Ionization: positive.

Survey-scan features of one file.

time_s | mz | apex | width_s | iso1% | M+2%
41 | 146.166 | 7.5e1 | 4 | - | -
42 | 256.943 | 7.3e1 | 4 | - | -
43 | 182.963 | 4.0e2 | 4 | - | -
43 | 111.009 | 3.3e2 | 4 | - | -
43 | 640.882 | 3.0e2 | 4 | - | -
43 | 641.871 | 2.3e2 | 3 | - | -
43 | 639.883 | 2.3e2 | 4 | - | -
43 | 413.881 | 2.3e2 | 4 | - | -
43 | 642.870 | 2.0e2 | 2 | - | -
43 | 382.927 | 1.8e2 | 4 | - | -
43 | 224.992 | 1.7e2 | 5 | - | -
43 | 184.962 | 1.5e2 | 5 | 22 | -
43 | 112.968 | 1.5e2 | 4 | - | -
43 | 128.021 | 1.5e2 | 5 | - | -
43 | 268.948 | 1.4e2 | 3 | - | -
43 | 383.930 | 1.4e2 | 4 | - | -
43 | 415.877 | 1.3e2 | 4 | - | -
43 | 299.903 | 1.3e2 | 3 | - | -
43 | 414.883 | 1.2e2 | 4 | - | -
43 | 151.037 | 1.2e2 | 5 | - | -
43 | 201.976 | 1.1e2 | 4 | - | -
43 | 701.791 | 1.0e2 | 3 | - | -
43 | 255.942 | 9.9e1 | 5 | - | -
43 | 385.907 | 9.7e1 | 3 | - | -
43 | 555.856 | 8.6e1 | 4 | - | -
43 | 441.876 | 8.5e1 | 4 | - | -
43 | 410.926 | 8.2e1 | 4 | - | -
43 | 270.947 | 7.9e1 | 3 | - | -
43 | 528.884 | 6.2e1 | 3 | - | -
43 | 612.885 | 6.0e1 | 3 | - | -
43 | 442.870 | 5.8e1 | 3 | - | -
43 | 110.000 | 7.9e2 | 3 | - | -
43 | 213.915 | 3.9e2 | 5 | - | -
43 | 200.973 | 3.5e2 | 3 | - | -
43 | 254.942 | 3.3e2 | 3 | - | -
43 | 112.006 | 3.2e2 | 5 | - | -
43 | 669.835 | 3.0e2 | 3 | - | -
43 | 114.988 | 1.7e2 | 5 | 17 | 19
43 | 231.926 | 1.6e2 | 4 | - | -
43 | 183.966 | 1.5e2 | 4 | - | -
43 | 299.898 | 1.5e2 | 3 | - | -
43 | 700.788 | 1.3e2 | 3 | - | -
43 | 444.832 | 1.3e2 | 4 | 47 | -
43 | 202.974 | 1.3e2 | 4 | 21 | -
43 | 384.923 | 1.2e2 | 4 | - | -
43 | 702.782 | 1.1e2 | 4 | - | -
43 | 129.035 | 6.1e1 | 3 | - | -
43 | 300.904 | 6.1e1 | 3 | - | -
43 | 525.900 | 5.8e1 | 3 | - | -
43 | 412.920 | 5.8e1 | 3 | - | -
44 | 140.961 | 3.4e2 | 5 | - | -
44 | 672.828 | 1.9e2 | 3 | - | -
44 | 225.988 | 1.7e2 | 4 | - | -
44 | 244.870 | 9.9e1 | 4 | 27 | -
44 | 214.916 | 1.2e2 | 4 | - | -
46 | 236.907 | 2.5e2 | 2 | - | -
47 | 274.875 | 3.2e2 | 4 | - | -
47 | 526.755 | 3.0e2 | 3 | - | -
47 | 442.797 | 2.6e2 | 3 | - | -
47 | 716.610 | 3.7e2 | 3 | - | -
47 | 718.609 | 2.5e2 | 2 | - | -
47 | 800.574 | 2.3e2 | 2 | - | -
47 | 802.568 | 1.8e2 | 3 | - | -
47 | 884.536 | 1.4e2 | 2 | - | -
48 | 290.845 | 3.4e3 | 4 | 5 | 35
48 | 206.880 | 1.9e3 | 3 | - | -
48 | 542.728 | 9.8e2 | 3 | 7 | 52
48 | 458.767 | 8.4e2 | 3 | 7 | 44
48 | 208.885 | 6.7e2 | 3 | - | -
48 | 632.649 | 3.7e2 | 2 | - | -
48 | 548.691 | 2.7e2 | 2 | - | -
48 | 296.807 | 2.3e2 | 2 | - | -
48 | 294.845 | 1.5e2 | 3 | - | -
48 | 546.728 | 1.4e2 | 3 | - | -
48 | 190.914 | 1.1e2 | 3 | - | -
48 | 466.725 | 1.1e2 | 2 | - | -
48 | 628.693 | 1.0e2 | 3 | - | -
48 | 792.561 | 9.7e1 | 3 | - | -
48 | 958.496 | 9.5e1 | 3 | - | -
48 | 974.472 | 8.1e1 | 3 | - | -
48 | 890.509 | 7.9e1 | 2 | - | -
48 | 1002.479 | 5.8e1 | 2 | - | -
48 | 122.923 | 1.2e3 | 4 | - | -
48 | 124.924 | 2.4e2 | 3 | - | -
49 | 622.630 | 9.1e1 | 3 | - | -
49 | 112.897 | 4.2e2 | 2 | - | -
49 | 204.871 | 2.4e2 | 2 | - | -
50 | 185.033 | 1.0e3 | 2 | - | -
50 | 175.119 | 3.1e2 | 3 | - | -
50 | 383.845 | 8.5e1 | 2 | - | -
50 | 171.017 | 1.0e2 | 2 | - | -
50 | 105.111 | 9.5e1 | 2 | - | -
50 | 187.032 | 9.5e1 | 3 | - | -
50 | 484.701 | 9.3e1 | 2 | - | -
50 | 134.047 | 8.9e1 | 4 | - | -
51 | 104.104 | 5.0e2 | 5 | - | -
51 | 147.076 | 4.7e2 | 4 | - | -
51 | 174.894 | 1.7e2 | 5 | - | -
51 | 310.827 | 1.2e2 | 3 | - | -
51 | 258.111 | 1.2e2 | 4 | - | -
51 | 131.055 | 7.1e1 | 4 | - | -
51 | 148.057 | 6.3e2 | 2 | - | -
51 | 130.045 | 5.8e2 | 3 | - | -
51 | 102.054 | 1.6e2 | 3 | - | -
52 | 104.070 | 1.7e2 | 3 | - | -
52 | 215.019 | 1.6e2 | 3 | - | -
53 | 219.028 | 1.6e2 | 5 | - | -
54 | 455.113 | 5.8e2 | 3 | 18 | -
54 | 249.035 | 7.6e1 | 4 | - | -
54 | 138.055 | 3.2e2 | 3 | - | -
55 | 293.062 | 8.5e2 | 2 | - | -
55 | 263.016 | 5.8e2 | 7 | - | -
56 | 490.179 | 3.8e2 | 5 | - | -
56 | 116.069 | 2.8e2 | 3 | - | -
56 | 161.093 | 1.3e2 | 5 | - | -
56 | 543.129 | 1.5e3 | 3 | 22 | 16
56 | 325.111 | 8.3e2 | 2 | - | -
56 | 705.182 | 4.8e2 | 2 | 32 | -
56 | 335.064 | 4.6e2 | 2 | - | -
56 | 343.123 | 4.3e2 | 3 | - | -
56 | 127.039 | 3.7e2 | 4 | - | -
56 | 276.118 | 3.2e2 | 3 | - | -
56 | 505.174 | 2.7e2 | 2 | - | -
56 | 145.051 | 2.2e2 | 3 | - | -
56 | 523.189 | 1.9e2 | 2 | - | -
56 | 289.091 | 1.9e2 | 3 | - | -
56 | 867.251 | 1.7e2 | 3 | - | -
56 | 685.241 | 1.7e2 | 3 | - | -
56 | 361.137 | 1.7e2 | 2 | - | -
56 | 163.062 | 1.5e2 | 3 | - | -
56 | 277.109 | 1.3e2 | 3 | - | -
56 | 123.055 | 1.3e2 | 3 | - | -
56 | 326.118 | 1.2e2 | 3 | - | -
56 | 364.073 | 8.0e1 | 2 | - | -
56 | 1027.354 | 7.0e1 | 2 | - | -
56 | 1227.371 | 6.3e1 | 3 | - | -
56 | 109.029 | 5.8e1 | 2 | - | -
57 | 348.067 | 9.6e2 | 2 | 15 | -
57 | 1750.561 | 1.1e2 | 3 | - | -
57 | 484.117 | 1.0e2 | 3 | - | -
57 | 885.249 | 8.5e1 | 3 | 32 | -
57 | 432.172 | 7.3e1 | 4 | - | -
57 | 652.229 | 6.8e1 | 3 | - | -
57 | 690.190 | 6.2e1 | 3 | - | -
57 | 1032.302 | 6.1e1 | 4 | - | -
57 | 136.062 | 5.8e1 | 3 | - | -
57 | 381.064 | 3.8e3 | 9 | - | -
57 | 383.077 | 1.0e3 | 7 | 18 | -
57 | 365.104 | 6.8e2 | 8 | 15 | -
57 | 1065.312 | 2.6e2 | 4 | 46 | 25
57 | 1407.430 | 2.2e2 | 4 | 47 | 24
57 | 476.163 | 1.5e2 | 5 | - | -
57 | 1578.984 | 9.4e1 | 3 | 61 | -
57 | 696.219 | 8.9e1 | 4 | 60 | -
57 | 1579.485 | 8.8e1 | 3 | - | -
57 | 381.648 | 8.4e1 | 4 | - | -
57 | 1751.070 | 7.7e1 | 3 | - | -
57 | 541.128 | 6.5e1 | 5 | 48 | -
58 | 382.075 | 1.3e3 | 7 | - | -
58 | 723.196 | 6.5e2 | 3 | 28 | 21
58 | 503.207 | 2.0e2 | 4 | - | -
58 | 738.151 | 1.3e2 | 8 | 65 | -
58 | 541.135 | 7.5e1 | 4 | 42 | -
58 | 219.099 | 7.4e1 | 4 | - | -
58 | 576.097 | 6.9e1 | 4 | - | -
58 | 448.168 | 6.7e1 | 6 | - | -
58 | 396.034 | 8.3e1 | 15 | - | -
58 | 776.110 | 6.8e1 | 6 | - | -
59 | 460.203 | 2.1e2 | 5 | 25 | -
59 | 118.087 | 1.7e2 | 4 | - | -
59 | 859.125 | 1.4e2 | 6 | 31 | 27
59 | 797.138 | 9.5e1 | 5 | - | -
59 | 1201.238 | 7.8e1 | 3 | 60 | -
59 | 517.005 | 1.6e2 | 5 | - | -
60 | 277.031 | 1.1e2 | 6 | - | -
60 | 384.083 | 9.4e1 | 4 | - | -
60 | 476.160 | 7.2e1 | 5 | - | -
62 | 396.040 | 6.5e1 | 10 | - | -
62 | 275.995 | 6.9e1 | 8 | - | -
68 | 277.969 | 6.8e1 | 7 | - | -
71 | 242.992 | 1.6e2 | 7 | - | -
78 | 460.206 | 6.2e1 | 4 | - | -
79 | 118.087 | 1.6e2 | 3 | - | -
79 | 348.065 | 1.1e3 | 4 | - | -
79 | 349.073 | 2.3e2 | 4 | - | -
79 | 484.116 | 2.0e2 | 2 | 13 | -
79 | 146.093 | 7.9e1 | 3 | - | -
79 | 136.063 | 7.1e1 | 3 | - | -
80 | 161.092 | 1.0e2 | 2 | - | -
80 | 364.064 | 5.9e1 | 5 | - | -
81 | 185.012 | 7.3e1 | 7 | - | -
82 | 185.008 | 7.6e1 | 5 | - | -
86 | 150.060 | 1.7e2 | 6 | - | -
86 | 133.032 | 1.0e2 | 6 | - | -
91 | 405.985 | 5.8e1 | 6 | - | -
92 | 242.991 | 1.9e2 | 8 | - | -
92 | 227.017 | 1.4e2 | 5 | - | -
92 | 449.975 | 8.8e1 | 6 | - | -
92 | 169.014 | 1.9e2 | 7 | - | -
92 | 113.025 | 6.4e1 | 7 | - | -
93 | 450.980 | 5.9e1 | 6 | - | -
94 | 129.019 | 1.6e2 | 7 | - | -
94 | 440.986 | 6.1e1 | 3 | - | -
94 | 393.982 | 2.1e2 | 6 | 15 | -
94 | 437.976 | 1.6e2 | 5 | - | -
94 | 139.004 | 1.4e2 | 8 | - | -
94 | 438.980 | 1.4e2 | 6 | 25 | -
95 | 215.018 | 9.2e1 | 7 | - | -
95 | 111.008 | 6.0e1 | 7 | - | -
102 | 337.090 | 7.9e1 | 7 | 29 | -
102 | 337.087 | 6.6e1 | 4 | 35 | -
108 | 123.042 | 4.8e2 | 5 | 10 | -
108 | 165.053 | 4.7e2 | 5 | - | -
109 | 643.171 | 3.9e2 | 3 | 26 | 16
109 | 514.129 | 1.0e2 | 3 | - | -
109 | 322.083 | 4.0e2 | 3 | 31 | -
109 | 330.061 | 1.2e2 | 3 | - | -
109 | 130.051 | 1.1e2 | 5 | - | -
110 | 332.136 | 2.5e2 | 3 | 14 | -
111 | 113.035 | 8.1e1 | 3 | - | -
113 | 136.076 | 2.3e2 | 4 | 13 | -
113 | 355.073 | 1.2e2 | 4 | - | -
114 | 182.079 | 5.7e2 | 4 | - | -
114 | 613.158 | 5.5e2 | 3 | 28 | -
114 | 307.078 | 5.1e2 | 3 | 24 | -
114 | 165.054 | 4.1e2 | 4 | - | -
114 | 484.116 | 1.8e2 | 3 | 27 | -
114 | 308.083 | 1.3e2 | 5 | - | -
114 | 289.974 | 1.1e2 | 4 | - | -
114 | 147.045 | 8.9e1 | 4 | - | -
114 | 183.086 | 8.2e1 | 4 | 20 | -
114 | 101.023 | 1.8e2 | 4 | - | -
114 | 346.056 | 1.5e2 | 4 | 17 | -
114 | 407.999 | 1.4e2 | 2 | - | -
116 | 170.046 | 7.6e1 | 4 | - | -
118 | 348.070 | 2.8e2 | 3 | 17 | -
120 | 269.109 | 3.6e2 | 3 | - | -
120 | 136.061 | 3.2e2 | 3 | - | -
123 | 132.099 | 5.0e2 | 4 | - | -
123 | 152.060 | 1.2e2 | 4 | - | -
123 | 133.106 | 7.7e1 | 3 | - | -
124 | 284.100 | 7.6e1 | 3 | - | -
128 | 346.113 | 1.4e2 | 3 | - | -
128 | 334.164 | 7.8e1 | 2 | - | -
130 | 229.157 | 1.4e2 | 3 | - | -
132 | 261.147 | 6.3e1 | 3 | - | -
140 | 538.129 | 5.9e1 | 3 | - | -
146 | 305.123 | 9.1e1 | 4 | - | -
149 | 247.133 | 8.0e1 | 2 | - | -
152 | 349.994 | 7.2e1 | 3 | - | -
154 | 167.091 | 1.6e2 | 3 | - | -
154 | 121.084 | 1.0e2 | 4 | 3 | -
154 | 131.052 | 6.0e1 | 3 | 15 | -
155 | 120.078 | 5.2e2 | 4 | - | -
156 | 137.062 | 6.1e1 | 3 | - | -
160 | 384.116 | 1.0e2 | 2 | - | -
161 | 217.106 | 6.0e1 | 3 | - | -
163 | 220.118 | 3.7e2 | 2 | - | -
164 | 404.150 | 1.0e2 | 7 | - | -
164 | 308.091 | 8.4e1 | 4 | 20 | -
165 | 219.136 | 1.4e2 | 3 | - | -
167 | 259.044 | 1.1e2 | 4 | - | -
168 | 219.050 | 1.2e2 | 3 | - | -
171 | 203.138 | 6.0e1 | 3 | - | -
172 | 259.042 | 1.5e2 | 3 | - | -
172 | 259.045 | 1.3e2 | 3 | - | -
177 | 474.172 | 4.8e2 | 3 | 28 | 7
177 | 319.138 | 1.6e2 | 3 | 16 | -
183 | 113.965 | 6.2e1 | 91 | - | -
183 | 298.098 | 1.2e2 | 4 | 12 | -
186 | 231.171 | 5.9e1 | 3 | - | -
187 | 235.145 | 1.1e2 | 3 | - | -
188 | 157.086 | 6.2e1 | 3 | - | -
190 | 448.193 | 5.6e2 | 3 | 23 | 5
192 | 158.963 | 1.0e2 | 85 | - | -
192 | 128.953 | 5.9e1 | 111 | - | -
193 | 188.069 | 5.7e2 | 3 | - | -
193 | 205.099 | 2.3e2 | 3 | 16 | -
194 | 411.089 | 6.8e1 | 3 | - | -
197 | 561.243 | 1.8e2 | 3 | - | -
202 | 231.172 | 1.4e2 | 2 | - | -
204 | 599.167 | 6.3e1 | 4 | - | -
212 | 611.162 | 8.6e1 | 4 | - | -
214 | 347.133 | 1.3e2 | 3 | - | -
218 | 581.143 | 4.7e3 | 3 | 37 | 11
218 | 603.132 | 1.5e2 | 3 | - | -
218 | 1161.295 | 1.4e2 | 2 | - | -
218 | 580.144 | 1.2e2 | 2 | - | -
218 | 563.142 | 1.1e2 | 3 | - | -
218 | 613.136 | 9.0e1 | 3 | - | -
218 | 1215.227 | 6.3e1 | 2 | - | -
219 | 438.191 | 1.1e2 | 3 | - | -
220 | 177.056 | 1.2e2 | 4 | - | -
221 | 158.963 | 1.1e2 | 21 | - | -
221 | 467.119 | 6.5e1 | 4 | - | -
222 | 449.106 | 8.1e1 | 4 | - | -
224 | 243.050 | 7.0e1 | 3 | - | -
224 | 401.162 | 6.0e1 | 4 | - | -
224 | 743.204 | 7.8e1 | 3 | 38 | -
227 | 408.178 | 1.9e2 | 4 | - | -
228 | 595.162 | 1.4e2 | 5 | - | -
228 | 603.133 | 2.2e2 | 7 | 29 | -
228 | 634.061 | 9.5e1 | 7 | - | -
229 | 580.140 | 3.0e2 | 4 | - | -
229 | 1214.211 | 1.7e2 | 3 | 95 | 46
229 | 608.103 | 1.1e2 | 4 | 59 | -
229 | 607.603 | 7.5e1 | 4 | - | -
229 | 582.152 | 4.7e3 | 3 | 35 | 8
229 | 1161.293 | 4.3e2 | 3 | 53 | 26
229 | 1741.441 | 3.7e2 | 3 | 85 | -
229 | 563.139 | 3.0e2 | 4 | 30 | -
229 | 613.141 | 2.2e2 | 7 | 31 | -
229 | 579.134 | 2.1e2 | 3 | - | -
229 | 583.864 | 1.7e2 | 3 | - | -
229 | 582.880 | 1.5e2 | 3 | - | -
229 | 1183.272 | 1.1e2 | 4 | 66 | 45
229 | 1744.455 | 7.9e1 | 3 | - | -
229 | 1795.367 | 6.6e1 | 3 | 83 | -
229 | 680.068 | 6.5e1 | 4 | - | -
229 | 585.007 | 6.2e1 | 5 | - | -
229 | 582.366 | 5.7e1 | 4 | - | -
230 | 597.145 | 7.2e1 | 5 | 32 | -
232 | 408.180 | 1.7e2 | 3 | - | -
232 | 406.165 | 7.5e1 | 13 | 26 | -
232 | 409.183 | 8.7e1 | 3 | 33 | -
233 | 635.077 | 6.9e1 | 7 | - | -
234 | 422.158 | 1.1e2 | 4 | - | -
234 | 1145.299 | 7.8e1 | 3 | 53 | 25
234 | 565.149 | 4.3e3 | 3 | 36 | 10
234 | 547.145 | 1.6e2 | 3 | - | -
235 | 587.133 | 9.8e1 | 3 | - | -
236 | 666.093 | 6.5e1 | 3 | - | -
237 | 612.167 | 3.4e3 | 3 | 32 | 8
237 | 633.144 | 2.0e2 | 3 | - | -
237 | 1221.318 | 1.6e2 | 2 | - | -
237 | 643.151 | 1.4e2 | 4 | 34 | -
237 | 1274.230 | 1.1e2 | 3 | 114 | -
237 | 449.110 | 2.4e2 | 4 | 26 | -
237 | 610.154 | 2.3e2 | 4 | - | -
237 | 664.073 | 2.1e2 | 4 | - | -
237 | 609.142 | 8.7e1 | 3 | - | -
237 | 1243.295 | 6.6e1 | 3 | - | -
238 | 515.134 | 7.8e1 | 3 | - | -
239 | 727.214 | 1.9e2 | 4 | - | -
240 | 422.160 | 1.1e2 | 3 | - | -
241 | 595.165 | 1.9e2 | 3 | - | -
242 | 337.058 | 1.2e2 | 5 | - | -
243 | 652.806 | 8.6e1 | 3 | 64 | -
244 | 245.186 | 1.1e2 | 3 | - | -
245 | 587.138 | 2.5e2 | 4 | 36 | 11
245 | 1182.222 | 1.8e2 | 3 | 102 | -
245 | 664.079 | 7.2e1 | 3 | - | -
245 | 619.075 | 6.8e1 | 3 | - | -
245 | 566.155 | 4.8e3 | 3 | 34 | 6
245 | 547.143 | 4.8e2 | 3 | 30 | -
245 | 1129.305 | 3.3e2 | 3 | 61 | 22
245 | 1694.465 | 3.0e2 | 3 | 53 | -
245 | 1151.289 | 1.7e2 | 3 | 60 | 33
245 | 618.068 | 9.4e1 | 3 | - | -
245 | 1747.367 | 7.3e1 | 2 | - | -
245 | 568.810 | 6.1e1 | 4 | - | -
246 | 956.124 | 1.4e2 | 3 | 68 | -
247 | 727.205 | 7.4e1 | 4 | - | -
247 | 787.225 | 7.4e1 | 4 | - | -
247 | 340.072 | 7.8e2 | 3 | 21 | -
247 | 730.049 | 2.2e2 | 3 | 70 | 18
248 | 611.160 | 2.0e2 | 4 | 21 | -
248 | 437.991 | 1.3e2 | 3 | 27 | -
248 | 434.019 | 7.9e1 | 3 | - | -
248 | 612.160 | 6.3e1 | 5 | - | -
248 | 450.110 | 5.7e2 | 4 | 28 | -
249 | 448.104 | 1.1e2 | 2 | - | -
249 | 431.095 | 7.6e1 | 3 | - | -
250 | 773.194 | 6.5e1 | 3 | - | -
250 | 610.263 | 6.1e1 | 7 | - | -
251 | 547.144 | 2.5e2 | 4 | 30 | -
251 | 1183.221 | 7.0e1 | 2 | - | -
251 | 566.156 | 2.2e3 | 4 | 29 | 7
251 | 587.137 | 2.1e2 | 4 | 29 | -
251 | 1151.282 | 7.4e1 | 3 | - | -
251 | 618.059 | 6.6e1 | 4 | - | -
251 | 1129.304 | 6.5e1 | 2 | - | -
253 | 181.050 | 6.7e1 | 3 | - | -
254 | 596.171 | 5.8e2 | 3 | - | -
257 | 236.180 | 4.2e2 | 4 | - | -
258 | 596.170 | 3.1e3 | 3 | 33 | 8
258 | 649.084 | 1.5e2 | 4 | - | -
258 | 1242.238 | 1.4e2 | 3 | 78 | -
258 | 1211.309 | 8.9e1 | 3 | 61 | -
259 | 617.147 | 2.2e2 | 4 | - | -
259 | 648.077 | 2.1e2 | 3 | - | -
259 | 433.113 | 3.2e2 | 4 | - | -
261 | 480.223 | 4.8e2 | 3 | 27 | -
264 | 395.097 | 6.4e1 | 3 | - | -
264 | 779.189 | 1.2e2 | 3 | - | -
265 | 757.198 | 5.0e3 | 3 | 37 | 11
266 | 482.237 | 3.7e2 | 3 | 27 | -
266 | 787.206 | 6.2e3 | 3 | 38 | 13
266 | 626.181 | 3.3e3 | 3 | 29 | 8
266 | 647.160 | 1.9e2 | 4 | 36 | -
